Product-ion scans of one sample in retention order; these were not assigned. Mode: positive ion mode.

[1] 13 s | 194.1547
194.1543 100
135.0444 62
58.0660 16
159.1163 5
135.1169 4
107.0497 4
136.0479 4
154.0952 3
89.0603 3
81.0706 2

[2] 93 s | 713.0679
179.0408 100
177.0437 78
285.0473 73
338.0508 64
340.0470 61
287.0446 44
283.0503 33
71.0380 20
181.0377 20
88.0641 19
336.0547 17
393.0504 15
391.0538 14
232.0454 10
446.0541 9
342.0448 9
90.0613 5
73.0350 5
444.0598 4
607.5245 3
339.6845 3

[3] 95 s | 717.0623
179.0404 100
181.0383 74
287.0453 68
340.0468 50
342.0453 41
177.0443 41
285.0472 41
289.0415 37
338.0491 22
91.9308 14
88.0643 12
73.0350 10
90.0616 9
393.0502 8
71.0380 8
283.0510 7
349.9555 7
73.0290 6
110.0297 5
67.0313 5

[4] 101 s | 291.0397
213.0524 100
113.0004 62
259.0134 62
83.0499 41
195.0422 38
117.0105 30
165.0316 23
291.0402 16
147.0209 14
71.0499 9
127.0159 9
97.0056 8
155.0546 5
214.0562 5
55.0551 4
135.0213 3
260.0176 3

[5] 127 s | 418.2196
119.0860 100
120.0893 70
121.0926 19
119.0500 4
91.0549 4
135.0807 4

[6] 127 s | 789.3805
437.1943 100
438.1975 17
375.1781 11

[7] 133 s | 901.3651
487.1630 100
488.1663 15
437.1942 11
438.1970 5

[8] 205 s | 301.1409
301.1423 100
91.9304 11
102.0918 6
106.0655 5
281.3214 3
62.0682 3

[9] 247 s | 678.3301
637.3060 100
581.2435 71
337.0239 59
525.1810 44
393.0866 30
83.0499 28
147.1170 26
638.3094 24
57.0708 17
582.2471 14
469.1185 13
239.0470 9
526.1838 8
141.0701 5
91.0549 5
227.0469 4
175.0156 4
338.0276 4
163.0155 4
159.0806 3
151.0156 3

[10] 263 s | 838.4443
170.1291 100
111.0922 88
91.9293 11
171.0919 5
70.0659 4
68.0504 4
59.0611 4
302.7419 3

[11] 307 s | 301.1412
301.1420 100
106.0656 11
91.9311 9
59.0613 3
102.0922 3

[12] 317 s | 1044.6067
250.1780 100
221.1752 60
81.0193 54
659.2883 48
266.1729 41
184.0737 40
408.3089 35
236.1623 27
362.3038 22
94.0271 22
713.5110 19
406.2928 14
206.1523 13
86.0972 11
222.1814 11
660.2903 11
178.1199 10
164.1052 10
714.5095 9
220.1678 9
150.0894 7
248.1622 7
108.0424 7
251.1813 6
409.3123 6
136.0737 6
122.0582 6
249.1696 5

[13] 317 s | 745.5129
313.2054 100
415.2372 51
331.2161 45
295.1942 21
59.0613 10
369.2317 10
314.2102 10
387.2433 9
699.5091 7
416.2409 6
332.2188 4
625.4709 4
607.4627 4

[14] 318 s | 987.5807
913.5086 100
914.5128 47
987.5812 37
184.0736 22
885.5176 14
874.4464 11
931.5125 11
86.0971 10
970.5652 8
873.4425 8
91.9293 6
912.5073 5
691.3425 4
219.1761 3
875.4509 3
932.5099 3

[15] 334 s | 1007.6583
184.0738 100
86.0972 32
91.9291 27
125.0003 8
91.9353 7
929.3465 5
548.7302 5
267.3012 4
946.7067 4
178.7946 3
129.1091 3
92.9686 3
87.1009 3
110.1444 3

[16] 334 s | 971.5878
971.5871 100
184.0737 20
693.3940 7
529.2767 5
369.2045 5
86.0972 4
107.9567 4
443.2415 4
301.1792 4
719.4104 4
125.0006 3
91.9313 3
385.2023 3
219.1759 2
107.9484 2
915.5166 2
108.0676 1
720.4223 1
259.1717 1
165.0531 1
167.0686 1
694.4019 1
677.4026 1
647.3871 1
916.5448 1
489.2469 1
185.0780 1
299.1654 1

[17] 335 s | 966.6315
259.1695 100
203.1069 19
260.1729 13
188.0839 4
184.0741 3

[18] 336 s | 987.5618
987.5616 100
184.0739 17
86.0974 5
91.9336 3
125.0008 2
91.9285 2
109.8419 2
273.8198 1
564.3740 1
148.0657 1
153.8155 1

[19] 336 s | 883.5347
883.5269 100
184.0734 44
219.1751 26
441.2015 21
487.1632 20
91.9314 10
189.0313 7
86.0972 6
148.1120 5
442.2047 4
621.3262 4
452.0605 4
77.9637 4
198.0266 4
267.3200 4
555.2038 4
307.1858 4
83.0497 3

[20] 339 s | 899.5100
899.5098 100
184.0737 76
91.9317 27
86.0972 9
142.9792 7
870.5591 6
374.7727 6
125.0003 5
301.9595 5
78.9228 5
274.2051 5
149.8866 4

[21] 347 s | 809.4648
59.0612 100
809.4597 17
184.0738 10
91.9316 10
675.5206 6
371.1746 5
410.2206 5
100.0298 5

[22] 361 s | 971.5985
184.0736 100
897.5139 49
898.5187 26
86.0973 18
858.4419 11
125.0001 9
869.4986 5
219.1754 4
859.4525 4
857.4353 4
915.5138 3
897.3480 3
91.9321 3

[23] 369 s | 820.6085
184.0737 100
86.0969 16
125.0005 10
91.9321 6
802.5909 4
784.5847 3
60.0816 3

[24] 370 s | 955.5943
184.0738 100
955.5936 66
125.0004 22
86.0971 19
219.1743 7
91.9321 4
512.0593 4
185.0771 4

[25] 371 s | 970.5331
184.0737 100
86.0971 23
970.5266 20
125.0001 13
185.0773 8

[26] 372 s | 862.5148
184.0737 100
862.5029 16
86.0972 15
91.9293 14
125.0003 7
60.0816 3

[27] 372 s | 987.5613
987.5677 100
184.0738 78
954.5520 27
86.0973 24
91.9289 22
955.5650 10
91.9348 9
125.0002 9
490.3540 6
187.0867 5
389.0273 5
365.2123 5
90.9771 5

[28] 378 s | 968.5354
184.0737 100
259.1701 20
968.5282 19
86.0971 18
260.1728 15
125.0001 13

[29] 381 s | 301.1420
301.1418 100
91.9322 19
106.0657 9
91.9266 4
102.0922 3
248.0406 2
184.2182 2
64.9567 2

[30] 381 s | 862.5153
184.0737 100
86.0972 20
862.5107 11
125.0001 10
91.9321 4
60.0816 4

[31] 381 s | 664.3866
664.3848 100
59.0613 14
526.3153 13
88.1126 9
309.0249 8
356.0770 7
316.2455 7
189.8369 6
640.0004 6
143.1302 6
79.0792 6
73.0293 6
56.9435 6
85.9844 5

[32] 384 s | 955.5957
955.5934 100
184.0736 59
91.9311 16
86.0972 15
219.1755 10
677.4064 9
125.0006 7
369.2067 6
301.1788 3
631.3990 2
259.1718 2
71.0736 2

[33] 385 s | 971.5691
971.5660 100
184.0738 62
86.0971 14
125.0007 7
91.9340 6
91.9275 5
897.5134 4
107.9539 2
185.0773 2

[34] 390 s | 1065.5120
132.9053 100
184.0737 29
1065.5073 14
86.0970 7
125.0002 3
91.9293 3

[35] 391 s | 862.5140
184.0737 100
86.0972 19
862.5128 13
125.0002 12
91.9293 4
185.0772 3

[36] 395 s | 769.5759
769.5753 100
329.2429 21
429.2777 14
463.3193 8
184.0737 6
503.3138 3
330.2469 3
91.9337 2
430.2816 2
428.2822 2
464.3249 1
91.9278 1
163.0155 1
102.1280 1
485.3032 1
739.9548 1
602.1288 1
343.2601 1
59.0613 1
132.1388 1
409.3658 1
166.2010 1
86.0970 1

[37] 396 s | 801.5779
341.2369 100
443.2684 43
359.2473 32
323.2258 32
342.2404 12
415.2745 9
444.2724 8
397.2637 7
663.5253 5
681.5347 4
755.5692 4
360.2509 4
324.2294 3
149.0125 3
131.0022 3

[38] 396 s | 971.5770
184.0737 100
971.5661 33
86.0972 20
125.0001 12
185.0774 6
897.5157 6

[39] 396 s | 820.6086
184.0737 100
86.0972 16
124.9999 10
802.5931 6
342.2408 6
91.9316 5
461.2646 5
185.0774 5
341.2397 4

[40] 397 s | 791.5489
341.2368 100
359.2472 29
323.2255 27
415.2737 13
184.0738 13
342.2403 12
755.5708 9
433.2396 9
397.2632 7
681.5339 7
663.5234 6
756.5732 4
791.5521 3
149.0125 3
360.2509 3

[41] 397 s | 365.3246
365.3241 100
99.0635 13
81.0529 2
91.9287 1
296.7961 1
267.1417 1
91.9332 1
242.8666 1
63.0428 1
291.2887 1
350.0904 1
95.0860 1
217.1122 1
103.9074 1
83.0865 1

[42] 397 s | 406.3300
365.3243 100
406.3298 23
366.3280 20
99.0635 12
360.3242 7

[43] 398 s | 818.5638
341.2368 100
460.2586 59
359.2471 34
342.2399 21
323.2254 21
461.2660 10
458.2876 7
343.2430 6
360.2504 6
459.2922 6
397.2628 5
324.2282 5
149.0122 5
131.0019 4
193.9984 4
345.2297 3
184.0742 3
364.2539 3
457.2851 3

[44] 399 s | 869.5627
341.2369 100
511.2563 60
359.2476 28
323.2253 28
397.2630 27
512.2589 11
342.2404 11
91.9320 8
415.2744 8
184.0731 7
360.2506 6
869.5641 4
324.2304 4
398.2677 4

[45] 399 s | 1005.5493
969.5704 100
970.5745 44
184.0740 24
86.0972 7
91.9305 6
527.2594 3
259.1694 3
125.0005 3

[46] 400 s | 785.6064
161.0298 100
399.2961 45
427.2955 41
361.2803 33
184.0737 29
400.2967 11
133.0352 11
162.0308 11
665.5573 9
428.2929 9
739.5953 8
91.9296 8
343.2715 7
427.7611 6
86.0972 5
228.9443 3

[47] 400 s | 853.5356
495.2317 100
341.2368 35
246.9803 28
228.9685 27
184.0739 16
496.2321 16
359.2480 11
149.0128 9
131.0023 8
323.2272 8
361.2794 8
135.0311 8
91.9328 7
153.0415 3
172.9531 3
342.2399 3
154.9421 3

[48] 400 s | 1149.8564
341.2367 100
791.5488 31
359.2473 29
755.5717 28
323.2257 24
342.2408 12
415.2740 12
792.5505 12
397.2630 10
756.5776 8
184.0735 7
433.2422 7
681.5336 6
86.0971 5
663.5243 5

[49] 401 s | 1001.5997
643.2932 100
644.2965 22
259.1694 16
184.0737 6
260.1725 3
203.1068 3
381.2977 3

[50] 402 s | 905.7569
184.0736 100
91.9332 27
86.0970 26
91.9271 10
341.2365 7
125.0003 5
812.0878 5
576.4150 4
406.4039 4
67.0551 4
97.8848 4
150.9220 3

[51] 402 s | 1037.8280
341.2368 100
679.5189 89
339.2212 53
359.2476 32
680.5211 26
184.0737 26
321.2105 22
323.2259 21
342.2414 15
86.0971 8
340.2248 5
397.2612 4
324.2300 4
125.0005 4
360.2498 4
755.5706 3
364.2527 3

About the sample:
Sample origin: Homo sapiens
Instrument: Q-Exactive
Preparation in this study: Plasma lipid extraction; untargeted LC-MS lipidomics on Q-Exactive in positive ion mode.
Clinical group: normal control
Material: plasma
Method: positive mode LC-MS, Q-Exactive
Title: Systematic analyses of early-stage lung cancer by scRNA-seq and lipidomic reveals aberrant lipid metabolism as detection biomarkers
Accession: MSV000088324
